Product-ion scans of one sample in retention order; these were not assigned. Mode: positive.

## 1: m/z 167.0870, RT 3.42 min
84.961:100 | 127.056:19 | 165.076:18 | 109.068:17 | 122.059:15 | 123.093:13 | 122.071:12 | 122.024:11 | 97.042:11 | 123.071:10 | 140.076:8 | 110.051:7 | 124.034:7 | 91.059:6 | 122.087:6 | 136.074:6 | 126.056:6 | 152.105:6 | 81.062:5 | 84.062:5 | 136.046:5 | 79.052:5 | 122.053:5 | 149.102:5

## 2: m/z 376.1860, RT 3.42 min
243.089:100 | 319.132:18 | 229.157:17 | 271.148:16 | 142.090:15 | 317.151:15 | 200.130:15 | 149.083:14 | 124.075:13 | 243.143:13 | 70.066:13 | 198.064:13 | 287.100:12 | 164.106:11 | 316.165:11 | 146.099:10 | 137.056:10 | 210.119:10 | 323.191:9 | 207.089:9 | 122.063:8 | 239.115:8 | 334.059:8 | 260.162:8 | 137.075:8 | 124.086:7 | 193.974:7 | 276.129:7

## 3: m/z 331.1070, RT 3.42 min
100.112:100 | 183.044:92 | 139.104:82 | 158.968:75 | 232.101:75 | 83.087:71 | 274.178:71 | 185.066:70 | 100.118:65 | 87.053:62 | 157.053:62 | 129.102:54 | 235.175:52 | 114.060:51 | 172.101:50 | 273.086:50 | 113.061:48 | 97.036:46 | 99.013:46 | 114.054:43 | 250.101:42 | 253.163:41 | 70.029:41 | 250.068:40 | 112.117:39 | 228.081:39 | 240.066:39 | 128.070:37

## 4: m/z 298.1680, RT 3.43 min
200.073:100 | 253.098:31 | 93.069:31 | 136.081:29 | 213.110:24 | 216.072:20 | 134.093:15 | 160.043:15 | 231.084:15 | 280.190:15 | 110.032:15 | 112.115:15 | 135.082:14 | 139.040:14 | 182.109:14 | 121.114:14 | 122.060:14 | 128.102:13 | 94.044:13 | 110.099:13 | 123.102:13 | 205.133:13 | 222.148:13 | 128.074:12 | 215.143:12 | 235.150:12 | 82.063:12 | 114.051:12

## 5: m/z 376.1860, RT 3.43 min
243.090:100 | 243.156:37 | 229.159:25 | 160.080:18 | 124.075:17 | 142.098:12 | 70.069:12 | 154.094:11 | 202.090:10 | 376.183:10 | 318.111:10 | 136.081:9 | 215.137:9 | 156.140:9 | 245.134:9 | 235.112:8 | 188.155:8 | 96.048:8 | 277.092:8 | 72.081:7 | 98.096:7 | 195.079:7 | 222.150:7 | 142.088:7 | 109.081:7 | 164.101:7 | 237.077:7 | 277.025:7

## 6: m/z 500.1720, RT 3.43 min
393.141:100 | 464.185:73 | 421.167:31 | 237.179:26 | 165.104:18 | 397.146:16 | 269.068:16 | 274.079:15 | 176.151:15 | 226.143:15 | 255.144:15 | 228.080:14 | 351.240:14 | 286.115:14 | 387.221:13 | 394.141:13 | 457.207:12 | 136.078:12 | 152.081:12 | 264.129:12 | 338.238:12 | 398.125:11 | 291.143:11 | 339.247:11 | 387.114:11 | 483.190:11 | 102.059:11 | 329.118:11

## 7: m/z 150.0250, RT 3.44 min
107.037:100 | 135.029:78 | 135.036:55 | 95.046:35 | 121.101:27 | 81.038:14 | 103.058:14 | 107.072:13 | 136.037:12 | 95.054:11 | 121.053:10 | 117.019:9 | 77.043:9 | 79.044:9 | 68.997:7 | 67.055:7 | 108.039:6 | 94.063:6 | 92.055:6 | 80.061:6 | 105.040:6 | 91.053:5 | 106.058:5 | 120.038:5 | 104.059:5 | 124.034:5 | 129.070:5 | 106.026:5

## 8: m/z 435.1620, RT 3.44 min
197.022:100 | 271.058:61 | 358.129:38 | 129.113:29 | 390.221:29 | 130.053:25 | 417.196:23 | 399.162:22 | 127.078:22 | 256.073:22 | 417.173:21 | 272.066:20 | 311.109:19 | 175.154:18 | 310.092:18 | 338.143:17 | 343.159:17 | 418.187:17 | 381.307:16 | 153.083:15 | 374.098:15 | 375.153:15 | 390.148:15 | 142.128:14 | 137.087:14 | 363.129:14 | 393.248:14 | 348.078:13

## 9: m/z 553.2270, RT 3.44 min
513.100:100 | 321.146:79 | 431.252:65 | 298.196:63 | 392.241:62 | 509.244:57 | 290.121:54 | 407.249:53 | 129.108:52 | 244.149:51 | 406.169:50 | 147.080:48 | 406.153:45 | 244.166:43 | 454.262:42 | 229.127:41 | 473.200:41 | 313.132:39 | 352.161:39 | 535.323:39 | 222.156:38 | 296.091:37 | 392.164:36 | 306.068:35 | 162.076:34 | 263.085:34 | 85.034:32 | 167.990:32

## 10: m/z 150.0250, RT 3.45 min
135.033:100 | 95.052:87 | 107.043:41 | 107.035:38 | 136.041:32 | 135.024:18 | 106.030:13 | 133.080:12 | 91.061:12 | 77.045:12 | 82.046:9 | 109.015:9 | 80.024:9 | 110.066:8 | 115.060:8 | 81.045:7 | 118.068:7 | 123.043:7 | 119.031:7 | 132.057:7 | 79.057:7 | 133.097:7 | 65.040:6 | 79.041:6 | 116.056:6 | 120.084:6 | 121.082:6 | 96.054:6

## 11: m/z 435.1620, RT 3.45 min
177.059:100 | 197.027:50 | 417.177:48 | 367.177:42 | 353.984:39 | 229.096:34 | 207.115:33 | 215.130:33 | 204.012:32 | 207.102:32 | 116.088:31 | 305.032:31 | 197.018:30 | 399.236:29 | 174.148:28 | 265.154:28 | 156.111:27 | 166.087:27 | 317.161:27 | 309.041:26 | 116.096:25 | 168.037:25 | 222.144:25 | 365.188:25 | 417.317:25 | 189.097:24 | 381.313:24 | 247.286:23

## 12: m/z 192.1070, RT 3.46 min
162.094:100 | 148.076:52 | 136.081:52 | 137.083:42 | 110.058:34 | 110.066:30 | 108.081:29 | 91.055:24 | 149.087:20 | 111.060:17 | 148.086:16 | 151.057:14 | 105.040:14 | 119.085:13 | 178.076:12 | 120.078:11 | 138.090:10 | 132.077:9 | 135.048:9 | 178.064:9 | 106.063:9 | 81.003:8 | 103.056:8 | 175.032:8 | 110.099:7 | 160.113:7 | 79.059:7 | 92.954:7

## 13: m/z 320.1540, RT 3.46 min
238.109:100 | 220.096:68 | 174.092:51 | 192.103:36 | 220.105:24 | 201.062:18 | 112.076:17 | 191.069:16 | 191.078:16 | 161.056:13 | 175.087:12 | 303.151:11 | 155.134:11 | 120.083:10 | 146.096:9 | 277.074:9 | 243.084:9 | 285.107:9 | 117.069:8 | 188.073:8 | 239.117:8 | 114.106:8 | 190.133:8 | 202.052:8 | 274.959:8 | 148.107:8 | 221.100:8 | 130.120:7

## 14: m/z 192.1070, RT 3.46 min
162.092:100 | 148.074:43 | 110.060:42 | 147.047:27 | 149.079:23 | 148.084:22 | 136.075:22 | 105.065:22 | 108.080:22 | 137.051:21 | 111.064:20 | 138.093:20 | 137.088:19 | 175.037:16 | 109.057:16 | 152.068:15 | 68.981:15 | 109.067:13 | 105.078:13 | 116.074:13 | 122.097:13 | 151.061:11 | 138.085:11 | 177.136:11 | 136.084:11 | 150.086:11 | 65.041:10 | 81.036:10

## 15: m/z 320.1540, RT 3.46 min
238.110:100 | 220.105:44 | 220.093:33 | 174.095:20 | 154.126:20 | 221.102:19 | 203.042:16 | 239.111:15 | 191.072:15 | 174.085:13 | 159.118:12 | 154.137:10 | 191.089:10 | 107.050:10 | 149.028:10 | 103.054:9 | 284.161:8 | 238.072:8 | 229.089:8 | 302.978:8 | 112.113:7 | 235.087:7 | 279.119:7 | 192.097:7 | 131.091:7 | 79.057:7 | 149.020:7 | 217.017:7

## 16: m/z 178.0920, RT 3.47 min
96.047:100 | 96.041:37 | 117.057:24 | 132.047:13 | 150.050:13 | 105.036:13 | 107.054:11 | 80.055:10 | 55.058:9 | 77.043:9 | 159.031:9 | 148.078:9 | 77.039:9 | 132.082:8 | 122.047:8 | 132.088:8 | 123.099:7 | 151.054:6 | 123.047:6 | 103.018:5 | 118.063:5 | 134.055:5 | 105.070:5 | 118.034:5 | 122.059:5 | 91.053:5 | 104.062:5 | 121.076:5

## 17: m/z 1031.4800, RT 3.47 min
1031.470:100 | 707.361:41 | 708.369:19 | 526.291:16 | 869.411:13 | 870.424:7 | 508.288:5 | 871.430:4 | 480.251:3 | 850.385:3 | 690.075:3 | 745.755:2 | 851.426:2 | 652.313:2 | 508.272:2 | 479.248:2 | 689.337:2 | 462.260:2 | 762.310:2 | 427.239:1 | 813.858:1 | 667.125:1 | 804.789:1 | 688.346:1 | 956.381:1

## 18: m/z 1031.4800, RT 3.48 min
1031.472:100 | 707.362:57 | 526.285:15 | 479.249:10 | 869.425:9 | 708.357:8 | 870.433:8 | 869.387:7 | 708.377:6 | 707.396:6 | 517.144:5 | 508.293:5 | 527.279:4 | 803.353:3 | 675.239:3 | 690.362:3 | 648.873:3 | 454.274:3 | 968.553:3 | 709.370:2 | 409.209:2 | 757.323:2 | 413.195:2 | 1020.431:2

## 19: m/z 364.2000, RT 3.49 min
100.111:100 | 100.118:70 | 346.206:20 | 220.120:13 | 220.177:13 | 320.124:12 | 346.081:12 | 157.101:12 | 219.115:12 | 83.089:11 | 129.057:11 | 347.199:11 | 142.130:11 | 317.238:11 | 195.033:11 | 282.132:10 | 101.114:10 | 249.108:10 | 153.977:10 | 112.112:10 | 144.999:9 | 191.067:9 | 264.096:9 | 336.105:9 | 118.046:9 | 131.084:9 | 145.066:8 | 163.073:8

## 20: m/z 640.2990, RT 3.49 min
623.326:100 | 640.290:87 | 604.300:80 | 622.305:80 | 190.123:56 | 605.314:56 | 190.138:49 | 108.081:45 | 596.347:45 | 532.244:41 | 396.281:40 | 623.303:39 | 191.125:38 | 487.068:38 | 413.099:35 | 509.201:34 | 316.219:32 | 291.189:31 | 380.149:30 | 478.264:30 | 622.280:30 | 632.804:29 | 267.117:28 | 110.077:25 | 500.196:25 | 503.244:25 | 587.292:25 | 526.279:23

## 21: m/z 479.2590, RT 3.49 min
461.263:100 | 126.096:83 | 247.063:64 | 248.136:60 | 364.040:57 | 361.111:56 | 379.281:56 | 327.159:51 | 347.051:51 | 379.210:48 | 410.007:47 | 156.140:46 | 389.099:46 | 239.084:43 | 462.054:42 | 307.123:41 | 377.236:41 | 173.083:40 | 462.200:40 | 175.151:38 | 422.666:38 | 381.255:37 | 445.201:37 | 418.193:35 | 391.670:34 | 406.172:34 | 230.187:33 | 292.155:33

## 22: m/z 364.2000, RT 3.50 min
100.118:100 | 100.110:88 | 346.183:25 | 310.158:19 | 364.204:18 | 191.062:15 | 287.123:15 | 264.112:15 | 346.228:15 | 346.211:13 | 95.054:12 | 185.009:12 | 203.112:12 | 128.107:11 | 347.207:11 | 171.071:11 | 218.068:11 | 265.017:11 | 328.199:10 | 55.053:10 | 112.110:10 | 192.101:10 | 217.099:10 | 264.093:10 | 294.189:10 | 284.108:9 | 120.084:9 | 185.044:9

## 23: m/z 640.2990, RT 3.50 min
622.308:100 | 623.299:59 | 532.246:50 | 586.287:42 | 117.951:32 | 604.290:28 | 587.322:27 | 191.145:26 | 550.276:23 | 410.225:23 | 190.121:22 | 408.742:20 | 596.019:19 | 412.193:19 | 509.194:18 | 514.219:18 | 400.821:18 | 533.283:18 | 386.968:17 | 550.245:17 | 527.228:16 | 496.224:16 | 243.138:15 | 259.069:15 | 276.132:15 | 315.128:14 | 329.133:14 | 527.196:14

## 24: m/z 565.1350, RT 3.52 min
409.091:100 | 511.124:77 | 379.078:75 | 397.094:63 | 427.100:49 | 493.110:38 | 529.136:37 | 391.082:35 | 481.115:32 | 433.100:29 | 469.125:24 | 403.080:23 | 410.098:21 | 427.116:21 | 451.100:17 | 349.072:16 | 325.070:15 | 482.119:15 | 463.111:15 | 433.084:14 | 445.121:14 | 451.114:14 | 475.101:14 | 469.108:11 | 409.117:11 | 397.110:10 | 410.086:10 | 307.064:10

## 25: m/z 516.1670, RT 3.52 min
391.124:100 | 434.175:22 | 392.124:16 | 480.168:16 | 481.162:14 | 498.202:13 | 498.177:13 | 472.219:12 | 317.122:12 | 390.184:12 | 516.174:12 | 499.188:10 | 157.116:9 | 201.095:9 | 234.152:9 | 406.168:8 | 116.069:8 | 411.142:8 | 155.075:8 | 355.202:8 | 326.111:8 | 271.187:7 | 328.202:7 | 328.140:7 | 354.107:7 | 363.131:7 | 366.098:7 | 452.173:7

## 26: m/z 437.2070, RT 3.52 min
101.069:100 | 313.158:75 | 421.193:65 | 116.027:62 | 228.069:61 | 212.948:54 | 421.251:54 | 312.158:49 | 419.225:44 | 171.067:42 | 269.084:42 | 420.259:42 | 192.166:41 | 130.051:39 | 276.187:38 | 120.085:36 | 162.097:36 | 401.274:36 | 304.115:32 | 351.178:32 | 229.094:31 | 270.142:31 | 364.178:31 | 257.223:30 | 148.081:30 | 72.081:29 | 209.133:29 | 379.273:29

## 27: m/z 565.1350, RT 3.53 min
409.091:100 | 427.103:88 | 379.080:82 | 511.120:60 | 481.119:46 | 391.080:45 | 463.110:42 | 493.117:39 | 433.091:39 | 529.136:36 | 475.118:33 | 397.095:33 | 499.127:30 | 451.099:29 | 512.141:27 | 325.067:23 | 512.122:22 | 439.108:22 | 421.095:22 | 349.076:21 | 457.094:21 | 458.109:20 | 445.096:17 | 469.111:17 | 307.065:16 | 428.102:15 | 499.143:14 | 457.113:14

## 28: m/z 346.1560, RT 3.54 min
231.087:100 | 126.064:94 | 231.078:70 | 181.050:69 | 217.111:69 | 108.044:67 | 277.072:62 | 205.111:58 | 300.217:54 | 126.055:52 | 165.066:51 | 159.069:49 | 259.148:47 | 144.081:46 | 191.122:46 | 289.123:46 | 181.147:45 | 112.114:44 | 168.147:44 | 190.126:44 | 151.059:42 | 328.258:42 | 199.068:40 | 264.143:40 | 91.052:39 | 149.065:39 | 176.075:39 | 287.149:39

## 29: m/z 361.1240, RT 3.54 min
261.131:100 | 299.148:52 | 144.069:38 | 194.126:37 | 218.008:32 | 70.059:32 | 262.107:30 | 106.082:27 | 242.053:26 | 120.083:25 | 244.104:25 | 261.073:23 | 196.119:22 | 116.069:22 | 157.052:21 | 213.125:21 | 70.063:21 | 166.057:20 | 243.121:19 | 302.212:19 | 210.100:18 | 245.136:18 | 119.058:18 | 344.247:17 | 151.174:16 | 343.127:16 | 199.089:16 | 224.050:16

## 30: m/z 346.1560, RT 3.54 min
231.087:100 | 126.055:50 | 108.048:48 | 146.083:47 | 328.185:47 | 176.114:35 | 328.173:28 | 289.132:27 | 216.100:26 | 211.122:26 | 227.044:26 | 99.043:25 | 303.168:25 | 230.157:25 | 113.023:23 | 277.088:23 | 98.061:22 | 100.037:21 | 81.073:21 | 211.153:21 | 144.079:21 | 80.057:20 | 318.170:20 | 89.110:19 | 240.110:19 | 116.069:18 | 229.062:18 | 245.148:18

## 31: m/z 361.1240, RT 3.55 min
261.135:100 | 299.156:58 | 217.121:55 | 279.111:52 | 344.247:44 | 224.139:42 | 182.129:37 | 255.080:36 | 315.145:36 | 344.115:35 | 145.104:32 | 343.153:32 | 114.062:31 | 162.025:29 | 188.119:29 | 224.196:29 | 245.133:29 | 299.144:28 | 190.086:27 | 217.113:27 | 172.113:27 | 188.112:25 | 192.106:25 | 132.079:25 | 105.073:24 | 206.013:24 | 280.188:24 | 69.039:23

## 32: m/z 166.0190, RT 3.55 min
84.961:100 | 121.028:13 | 84.937:11 | 79.058:10 | 91.054:10 | 106.065:9 | 120.077:9 | 151.069:9 | 91.058:8 | 110.066:7 | 140.056:7 | 152.064:7 | 77.039:7 | 140.068:6 | 53.042:6 | 105.074:6 | 123.049:6 | 93.031:5 | 149.030:5 | 84.933:5 | 141.066:5 | 118.070:5 | 151.033:5 | 120.085:4 | 91.048:4 | 113.036:4 | 137.078:4 | 80.045:4

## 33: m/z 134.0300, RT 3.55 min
107.050:100 | 116.050:45 | 77.042:33 | 117.060:23 | 106.069:16 | 89.040:13 | 79.056:11 | 77.034:11 | 104.047:8 | 116.043:7 | 90.038:6 | 105.074:6 | 132.046:5 | 130.962:5 | 91.056:4 | 117.052:4 | 108.053:4 | 78.036:3 | 90.046:3

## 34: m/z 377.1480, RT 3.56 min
275.116:100 | 333.141:53 | 296.111:39 | 275.103:39 | 373.080:34 | 199.119:31 | 327.170:30 | 337.133:30 | 343.266:30 | 212.086:29 | 220.169:29 | 347.159:29 | 153.107:28 | 171.132:28 | 276.135:28 | 324.098:28 | 238.097:28 | 278.110:28 | 279.140:28 | 200.132:27 | 222.121:27 | 360.209:26 | 154.051:26 | 254.054:26 | 161.069:24 | 165.076:24 | 257.140:24 | 265.153:24

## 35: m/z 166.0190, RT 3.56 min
84.960:100 | 84.967:29 | 79.056:27 | 152.061:15 | 121.028:11 | 110.086:11 | 152.069:11 | 95.045:10 | 91.055:10 | 139.054:9 | 120.078:8 | 110.064:7 | 94.057:7 | 140.053:7 | 78.037:6 | 151.109:5 | 109.983:5 | 110.058:5 | 127.050:5 | 77.038:5 | 81.073:5 | 106.071:5 | 107.039:5 | 124.046:5 | 103.051:4 | 67.061:4 | 77.045:4 | 121.034:4

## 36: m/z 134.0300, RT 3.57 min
107.051:100 | 77.040:41 | 116.052:27 | 117.059:24 | 106.067:13 | 89.047:9 | 79.055:9 | 89.041:6 | 105.069:5 | 115.057:5 | 118.073:5 | 91.054:3

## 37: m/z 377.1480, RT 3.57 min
330.995:100 | 177.062:90 | 191.103:89 | 187.103:79 | 360.203:77 | 257.147:76 | 273.032:76 | 231.089:73 | 207.072:71 | 248.003:71 | 174.154:69 | 188.109:66 | 317.164:65 | 234.154:63 | 265.067:63 | 211.122:60 | 216.068:60 | 281.079:60 | 149.061:58 | 164.107:58 | 189.098:56 | 360.223:56 | 361.245:56 | 117.072:55 | 163.027:55 | 200.140:53 | 207.109:53 | 227.058:52

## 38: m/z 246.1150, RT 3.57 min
164.071:100 | 113.024:56 | 113.030:28 | 85.030:21 | 165.070:8 | 165.111:7 | 118.063:6 | 165.061:4 | 120.081:3 | 137.102:3 | 148.070:3 | 124.094:3

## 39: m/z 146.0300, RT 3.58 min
128.049:100 | 128.059:34 | 101.037:18 | 91.050:18 | 130.065:14 | 118.060:12 | 77.041:12 | 131.062:11 | 103.052:11 | 91.063:10 | 119.049:6 | 129.071:6 | 106.050:5 | 117.055:5 | 129.042:5 | 92.051:5 | 117.075:5 | 130.071:5 | 102.045:4 | 67.055:4 | 119.081:4 | 92.058:4 | 65.037:4 | 89.036:4 | 107.049:4 | 116.058:4 | 117.064:4

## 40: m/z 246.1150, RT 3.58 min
113.024:100 | 164.072:98 | 85.031:16 | 146.061:14 | 118.067:13 | 165.101:9 | 118.078:6 | 146.071:5 | 151.172:4 | 165.073:4 | 130.066:4 | 119.073:4 | 171.064:3 | 117.056:3 | 162.057:3 | 164.102:3 | 165.066:3

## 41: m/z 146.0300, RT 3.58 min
128.049:100 | 91.055:47 | 102.045:31 | 128.058:20 | 107.051:17 | 131.082:13 | 104.029:12 | 118.063:12 | 132.061:11 | 131.072:11 | 103.056:10 | 120.086:8 | 77.041:8 | 65.042:8 | 129.034:7 | 105.070:7 | 144.085:7 | 101.035:6 | 101.043:6 | 127.062:6 | 117.051:5 | 119.048:5 | 130.069:5 | 75.020:5 | 78.048:5 | 89.038:5 | 118.073:5

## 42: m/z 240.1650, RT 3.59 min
222.189:100 | 223.190:26 | 77.041:22 | 213.068:16 | 107.087:15 | 166.063:15 | 110.097:14 | 142.912:13 | 98.097:12 | 69.075:11 | 142.123:11 | 140.105:11 | 157.096:11 | 81.070:11 | 123.060:10 | 56.056:10 | 193.242:10 | 195.094:10 | 96.094:9 | 109.094:8 | 121.064:8 | 152.972:8 | 179.038:8 | 93.079:7 | 112.103:7 | 123.081:7 | 151.108:7 | 216.109:7

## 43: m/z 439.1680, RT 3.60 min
157.108:100 | 361.170:31 | 340.195:29 | 152.091:28 | 323.106:24 | 145.068:24 | 114.106:20 | 391.079:20 | 307.067:18 | 124.090:18 | 157.120:17 | 224.084:17 | 274.120:17 | 256.055:16 | 291.075:16 | 235.090:15 | 323.091:15 | 158.121:15 | 72.087:14 | 264.072:14 | 295.005:14 | 343.241:14 | 340.251:14 | 365.070:14 | 140.049:14 | 116.073:13 | 230.095:13 | 127.073:13

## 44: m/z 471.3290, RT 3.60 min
453.339:100 | 209.168:74 | 358.274:74 | 210.150:60 | 453.359:54 | 228.155:44 | 100.114:44 | 227.175:40 | 435.333:31 | 454.323:30 | 100.119:29 | 454.341:28 | 245.187:27 | 341.248:24 | 337.218:23 | 228.165:20 | 361.158:18 | 322.250:17 | 114.090:15 | 454.365:14 | 436.347:13 | 454.242:13 | 326.284:13 | 309.263:12 | 359.281:12 | 343.330:12 | 336.232:11 | 343.317:11

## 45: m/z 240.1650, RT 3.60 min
222.186:100 | 181.094:20 | 81.074:13 | 105.073:13 | 135.100:12 | 147.118:12 | 81.068:11 | 223.189:10 | 95.084:9 | 149.026:9 | 70.063:9 | 204.182:8 | 142.130:8 | 194.067:8 | 81.063:8 | 125.024:8 | 107.090:8 | 83.088:7 | 122.999:7 | 91.048:7 | 94.075:7 | 135.080:7 | 158.100:7 | 127.060:7 | 137.101:6 | 163.118:6 | 212.170:6 | 77.037:6

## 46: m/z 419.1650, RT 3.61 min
197.025:100 | 271.062:60 | 215.036:22 | 360.143:22 | 363.163:21 | 114.104:18 | 402.172:18 | 360.159:17 | 361.147:15 | 198.022:13 | 306.117:12 | 419.159:12 | 310.128:10 | 277.168:10 | 114.114:9 | 383.308:9 | 99.889:8 | 169.131:8 | 177.099:8 | 168.037:8 | 85.030:7 | 261.116:7 | 388.207:7 | 306.097:7 | 240.034:7 | 268.155:6 | 289.075:6 | 146.041:6

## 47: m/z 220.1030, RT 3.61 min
177.083:100 | 148.079:66 | 174.095:47 | 176.071:40 | 177.077:36 | 192.097:32 | 175.105:32 | 192.107:31 | 173.082:23 | 147.103:23 | 192.142:22 | 109.059:22 | 136.075:20 | 120.080:20 | 176.087:19 | 136.083:19 | 137.084:19 | 122.069:19 | 91.050:19 | 132.028:18 | 159.102:18 | 108.045:18 | 122.059:17 | 147.045:17 | 178.087:15 | 137.092:14 | 202.123:14 | 187.098:14

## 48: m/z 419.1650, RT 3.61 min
197.025:100 | 271.063:78 | 306.107:63 | 114.103:24 | 402.139:17 | 158.092:16 | 184.140:16 | 138.056:15 | 402.184:14 | 401.238:13 | 147.046:13 | 278.068:13 | 83.088:12 | 129.016:12 | 151.134:12 | 309.999:11 | 72.083:11 | 320.196:11 | 212.078:10 | 238.188:10 | 307.108:10 | 359.160:10 | 128.069:10 | 185.084:10 | 118.087:9 | 383.193:9 | 328.158:9 | 238.084:9

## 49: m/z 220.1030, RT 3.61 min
192.102:100 | 177.080:90 | 174.088:47 | 120.083:38 | 176.069:33 | 174.100:32 | 176.080:24 | 187.100:22 | 202.123:21 | 122.060:20 | 115.060:19 | 192.114:19 | 148.077:18 | 175.095:17 | 139.087:16 | 162.096:14 | 121.093:13 | 108.083:13 | 137.075:11 | 137.089:11 | 160.118:11 | 175.104:11 | 188.105:11 | 104.022:10 | 106.066:10 | 174.080:10 | 107.074:9 | 158.101:9

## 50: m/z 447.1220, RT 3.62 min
343.098:100 | 273.092:80 | 343.110:73 | 215.154:52 | 267.100:52 | 215.050:51 | 216.062:49 | 273.102:41 | 429.137:41 | 179.106:38 | 335.113:37 | 143.077:36 | 389.104:35 | 429.104:34 | 274.105:33 | 305.156:32 | 429.227:31 | 247.173:30 | 389.123:30 | 247.032:29 | 194.124:28 | 268.102:28 | 273.069:28 | 375.273:28 | 165.015:27 | 260.126:27 | 292.184:26 | 357.253:26

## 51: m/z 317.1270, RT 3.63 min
171.046:100 | 143.051:13 | 257.135:10 | 144.081:10 | 188.074:10 | 227.155:8 | 235.071:8 | 240.102:8 | 296.022:8 | 129.114:8 | 204.065:7 | 147.132:6 | 132.083:6 | 113.073:5 | 130.074:5 | 208.102:5 | 259.164:5 | 147.126:5 | 122.076:5 | 216.070:5 | 300.176:5 | 115.057:4 | 120.085:4 | 172.052:4 | 140.068:4 | 236.126:4 | 243.125:4 | 182.065:4

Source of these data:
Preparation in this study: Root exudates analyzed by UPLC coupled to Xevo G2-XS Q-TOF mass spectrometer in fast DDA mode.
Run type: pooled QC
Title: CoverCrop RootExudates LCMS/MS DDA
